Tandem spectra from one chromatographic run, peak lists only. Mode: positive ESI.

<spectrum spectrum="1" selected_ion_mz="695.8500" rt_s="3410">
<MZ>149.0233 157.0860 157.1222 171.1382 175.1329 176.1362 184.0732 227.2003 233.1744 285.2787 389.2525 446.3835 447.2960 447.3869 458.3842 460.4006 472.3989 473.4024 505.3347 563.3771 621.4205 693.5981</MZ>
<intensity>23 9 14 3 37 4 9 4 17 5 3 100 4 27 9 7 14 4 5 4 4 7</intensity>
</spectrum>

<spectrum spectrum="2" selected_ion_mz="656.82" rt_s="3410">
<MZ>149.0234 157.1223 158.1261 159.1381 173.1173 175.1329 176.1367 215.1643 227.2003 233.1747 234.1781 251.1850 291.2161 309.2266 311.2590 367.2683 389.2471 425.3083 447.2925 505.3344 563.3758 621.4175</MZ>
<intensity>10 42 5 9 6 100 10 5 22 45 7 7 9 9 4 7 4 5 9 6 5 8</intensity>
</spectrum>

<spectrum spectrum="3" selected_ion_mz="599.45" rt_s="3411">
<MZ>135.0806 149.0233 157.1223 159.1382 175.1329 176.1363 177.0909 227.2006 233.1747 255.2318 291.2167 313.2737 314.2772 343.0550 367.2687 389.2502 399.1990 423.2739 447.2953 469.1956 505.3317 563.3754</MZ>
<intensity>14 33 50 10 100 11 6 7 41 11 8 12 8 19 6 7 26 15 10 16 8 8</intensity>
</spectrum>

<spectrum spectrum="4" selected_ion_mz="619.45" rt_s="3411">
<MZ>133.0858 135.0804 149.0232 157.1222 158.1257 159.1378 173.1173 175.1329 176.1360 227.2003 233.1743 239.1064 240.1100 241.1219 251.1849 291.2157 295.1685 309.2255 389.2512 447.2892 505.3318 563.3740</MZ>
<intensity>8 5 12 38 4 5 4 100 13 12 34 69 12 15 4 9 9 3 5 8 8 8</intensity>
</spectrum>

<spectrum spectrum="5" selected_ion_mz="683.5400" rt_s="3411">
<MZ>157.1223 175.1330 177.1637 178.1668 189.1637 190.1671 233.1745 259.2418 260.2451 269.2255 359.0278 361.2732 362.2767 363.2869 446.3849 460.4045 495.2651 496.2687 497.2742 551.3304 552.3313 608.3934</MZ>
<intensity>7 18 100 17 46 7 9 90 25 8 13 93 25 12 9 8 12 33 8 6 25 11</intensity>
</spectrum>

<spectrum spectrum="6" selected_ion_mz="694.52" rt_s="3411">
<MZ>149.0233 157.0860 157.1223 159.1383 171.1383 175.1329 176.1365 184.0733 185.0769 227.2008 233.1743 251.1857 268.1010 285.2788 291.2159 367.2694 413.2668 446.3837 458.3826 472.3987 511.2620 692.5957</MZ>
<intensity>42 16 31 5 6 73 5 48 5 10 34 5 6 8 9 5 8 100 10 17 3 38</intensity>
</spectrum>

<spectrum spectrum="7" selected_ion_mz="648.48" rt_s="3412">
<MZ>135.1169 136.1203 149.0234 149.1326 157.1220 163.1478 175.1329 177.1637 189.1637 203.1797 227.2001 233.1738 239.1068 240.1096 259.2418 260.2452 269.2257 361.2732 362.2764 363.2852 389.2682 390.2696</MZ>
<intensity>56 7 9 10 19 6 41 25 10 4 7 14 11 5 100 21 18 45 12 6 59 18</intensity>
</spectrum>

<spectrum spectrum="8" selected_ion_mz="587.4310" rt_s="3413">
<MZ>175.1330 239.1065 240.1098 241.1226 313.2735 314.2766 551.5035</MZ>
<intensity>5 100 17 11 18 5 4</intensity>
</spectrum>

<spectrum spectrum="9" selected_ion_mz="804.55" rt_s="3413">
<MZ>171.0049 175.1328 184.0733 189.0159 301.1407 302.1443 413.2659 414.2693 415.2713</MZ>
<intensity>3 4 100 4 25 5 81 26 4</intensity>
</spectrum>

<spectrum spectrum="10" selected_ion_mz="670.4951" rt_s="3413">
<MZ>149.0233 157.1223 159.1379 175.1330 176.1363 227.2005 233.1746 234.1777 251.1848 259.2415 260.2445 283.2628 285.0092 291.2160 299.0611 359.0276 360.0282 361.0282 362.2762 363.2875 364.2906 447.2926</MZ>
<intensity>62 38 8 100 8 58 43 7 7 10 8 7 12 11 8 12 13 12 7 14 16 8</intensity>
</spectrum>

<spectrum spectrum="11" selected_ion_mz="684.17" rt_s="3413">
<MZ>149.0234 157.1223 163.1480 175.1330 177.1638 178.1669 189.1638 190.1673 233.1748 259.2419 260.2452 269.2262 359.0289 361.2734 362.2767 363.2866 446.3844 460.4034 496.2697 552.3307 647.5034 648.5088</MZ>
<intensity>13 8 6 16 100 17 46 8 9 90 24 7 13 83 26 13 8 7 11 8 6 5</intensity>
</spectrum>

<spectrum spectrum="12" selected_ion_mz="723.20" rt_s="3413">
<MZ>157.1223 159.1380 175.1329 177.1632 184.0734 185.0766 199.1694 227.2008 233.1745 297.2574 439.2025 472.3994 473.4039 474.3768 484.3993 485.4043 486.3769 495.2653 496.2690 551.3276 552.3321 607.3884</MZ>
<intensity>20 5 45 5 100 10 7 8 21 13 5 41 10 7 13 5 7 30 9 15 7 6</intensity>
</spectrum>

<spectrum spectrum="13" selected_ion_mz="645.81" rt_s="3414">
<MZ>135.1169 149.0232 149.1324 157.1225 175.1331 177.1638 189.1641 227.1998 233.1748 239.1066 240.1087 241.1224 259.2418 269.2259 287.2365 361.2732 389.2682 403.2848 515.3668</MZ>
<intensity>50 7 9 13 33 27 8 6 13 37 7 9 100 17 5 48 70 3 7</intensity>
</spectrum>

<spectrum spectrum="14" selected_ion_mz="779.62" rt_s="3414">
<MZ>167.0339 175.1329 184.0733 185.0770 227.2005 233.1746 241.1803</MZ>
<intensity>14 13 100 7 8 6 4</intensity>
</spectrum>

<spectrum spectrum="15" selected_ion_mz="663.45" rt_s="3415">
<MZ>175.1331 177.1637 259.2420 361.2734 383.1409 439.2029 440.2062 495.2657 496.2688 497.2720 551.3286 552.3316 553.3358 607.3914 608.3938 609.3978 663.4490</MZ>
<intensity>5 7 23 31 4 19 6 64 23 4 100 42 8 31 14 3 4</intensity>
</spectrum>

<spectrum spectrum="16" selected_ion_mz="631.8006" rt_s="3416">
<MZ>133.0858 149.0233 150.0269 157.1223 159.1381 167.0339 173.1171 175.1329 176.1362 227.2003 233.1747 234.1774 251.1854 279.1012 285.2425 291.2129 309.2270 313.2733 367.2676 413.2661 447.2899 621.4189</MZ>
<intensity>8 44 6 45 11 7 5 100 11 7 40 5 5 7 7 8 5 11 5 7 6 6</intensity>
</spectrum>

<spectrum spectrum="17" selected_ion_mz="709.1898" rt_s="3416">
<MZ>149.0235 157.1224 159.1383 173.1179 175.1330 176.1361 184.0734 227.2005 228.2036 233.1745 234.1787 291.2171 299.2579 309.2281 458.3854 472.4002 473.4033 566.5217</MZ>
<intensity>8 20 4 3 52 7 14 33 6 25 4 4 5 3 4 100 22 6</intensity>
</spectrum>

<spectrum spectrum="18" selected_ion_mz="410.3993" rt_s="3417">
<MZ>57.0707 71.0863 95.0860 149.0233 150.0267 167.0337</MZ>
<intensity>11 16 3 100 12 4</intensity>
</spectrum>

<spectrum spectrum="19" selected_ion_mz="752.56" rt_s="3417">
<MZ>157.1223 159.1382 168.0785 175.1329 176.1360 177.1639 184.0734 185.0769 186.0776 199.1692 227.2004 228.2040 233.1745 251.1851 285.2790 291.2158 301.1410 309.2274 367.2688 393.2965 413.2661 414.2694</MZ>
<intensity>22 6 10 59 6 6 100 23 10 4 52 8 29 4 8 7 16 5 4 4 53 12</intensity>
</spectrum>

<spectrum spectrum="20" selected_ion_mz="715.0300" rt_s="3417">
<MZ>149.0233 157.1224 159.1377 168.0782 175.1329 176.1361 184.0733 191.1430 227.2004 233.1746 236.1491 255.2316 256.2348 291.2159 309.2784 310.2813 383.0866 456.3669 474.3810 475.3791 509.2280 712.6118</MZ>
<intensity>41 41 11 26 100 10 12 35 39 46 13 80 15 13 64 17 10 8 17 9 9 15</intensity>
</spectrum>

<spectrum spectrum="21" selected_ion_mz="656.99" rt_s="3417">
<MZ>149.0232 157.1223 158.1258 159.1382 173.1174 175.1328 176.1364 193.1434 215.1635 227.2001 233.1746 234.1783 251.1846 291.2155 309.2272 367.2705 425.3108 447.2921 505.3327 563.3743 621.4191</MZ>
<intensity>11 41 4 9 5 100 12 4 3 22 44 6 6 9 7 7 4 4 4 4 5</intensity>
</spectrum>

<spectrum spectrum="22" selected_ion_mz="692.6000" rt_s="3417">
<MZ>149.0234 157.0859 157.1223 167.0339 175.1329 176.1363 184.0734 185.0769 211.2055 227.2006 233.1744 255.2317 268.1004 309.2784 311.2930 413.2676 549.5282 551.4982 552.5048 692.5948</MZ>
<intensity>29 9 13 5 31 3 100 7 3 13 13 3 5 4 3 6 5 6 4 92</intensity>
</spectrum>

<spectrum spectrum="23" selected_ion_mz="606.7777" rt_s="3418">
<MZ>133.0858 149.0236 149.0448 157.1223 159.1382 167.0555 175.1329 176.1360 221.0842 225.0428 226.0435 227.0218 227.2006 233.1745 239.1088 240.1116 241.1206 265.9617 290.2836 299.0613 447.2924 505.3333</MZ>
<intensity>7 7 12 24 4 15 59 7 11 46 7 7 5 20 100 29 11 4 6 22 5 4</intensity>
</spectrum>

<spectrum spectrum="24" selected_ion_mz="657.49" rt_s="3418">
<MZ>149.0232 157.1224 158.1257 159.1382 173.1174 175.1329 176.1360 215.1639 227.2005 228.2028 233.1747 234.1784 251.1850 291.2158 309.2288 367.2677 389.2510 413.2654 447.2932 505.3353 563.3762 621.4204</MZ>
<intensity>10 44 5 10 5 100 9 3 25 5 45 6 6 9 6 7 9 5 11 9 10 11</intensity>
</spectrum>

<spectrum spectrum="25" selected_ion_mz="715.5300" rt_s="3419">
<MZ>149.0233 157.1223 159.1379 168.0784 175.1329 176.1360 184.0732 191.1430 227.2003 233.1746 255.2316 256.2352 291.2166 309.2785 310.2814 383.0889 475.3771 505.3345 563.3795 621.4164 679.4635 713.6250</MZ>
<intensity>47 39 7 27 100 12 11 26 40 48 79 17 10 59 19 8 9 8 10 9 8 9</intensity>
</spectrum>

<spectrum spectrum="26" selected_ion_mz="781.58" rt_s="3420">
<MZ>167.0338 175.1330 184.0734 185.0768 227.2005 233.1747 393.2972 413.2658</MZ>
<intensity>3 9 100 6 4 4 23 11</intensity>
</spectrum>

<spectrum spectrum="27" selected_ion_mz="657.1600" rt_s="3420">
<MZ>149.0232 157.1223 159.1381 173.1170 175.1329 176.1368 227.2002 233.1748 234.1776 251.1848 291.2169 309.2267 367.2692 389.2493 447.2919 505.3330 563.3755 621.4188</MZ>
<intensity>10 40 9 5 100 10 23 43 7 6 10 8 6 5 8 7 7 6</intensity>
</spectrum>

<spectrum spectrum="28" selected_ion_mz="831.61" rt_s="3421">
<MZ>175.1329 176.1363 177.1637 184.0733 189.1637 191.1430 225.0426 233.1744 259.2419 285.0089 291.2161 299.0613 307.2628 309.2792 355.0697 359.0275 361.2736 413.2665 441.2961 495.2672 551.3287 700.4232</MZ>
<intensity>76 7 21 100 9 9 10 40 29 12 8 15 15 7 9 10 23 11 7 7 7 12</intensity>
</spectrum>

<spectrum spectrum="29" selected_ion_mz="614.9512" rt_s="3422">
<MZ>173.1175 175.1329 176.1365 207.1590 215.1637 227.2004 228.2038 233.1745 234.1782 251.1849 279.1014 280.1047 291.2140 309.2271 313.2730 335.1646 357.0686 367.2675 413.2662 447.2928 505.3347 563.3786</MZ>
<intensity>4 100 9 4 4 27 5 40 5 4 38 6 8 5 9 7 4 5 5 8 5 5</intensity>
</spectrum>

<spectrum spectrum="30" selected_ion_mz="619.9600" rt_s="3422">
<MZ>133.0858 135.0805 149.0233 157.1224 159.1378 175.1329 176.1362 227.2003 233.1740 234.1783 239.1069 240.1102 241.1223 251.1847 291.2157 295.1687 309.2267 367.2677 389.2506 447.2920 505.3369 563.3754</MZ>
<intensity>4 3 16 42 8 100 12 21 42 3 46 9 3 3 9 4 4 4 4 11 9 8</intensity>
</spectrum>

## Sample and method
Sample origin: Theonella swinhoei
Instrument: Q Exactive
Study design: Extracts of whole Theonella swinhoei (yellow chemotype) sponge were compared with two Entotheonella-enriched cell fractions obtained by differential centrifugation. The aim is to link the sponge's polyketides and modified peptides to the Entotheonella symbiont.
Material: whole sponge
Strain: yellow chemotype
Study: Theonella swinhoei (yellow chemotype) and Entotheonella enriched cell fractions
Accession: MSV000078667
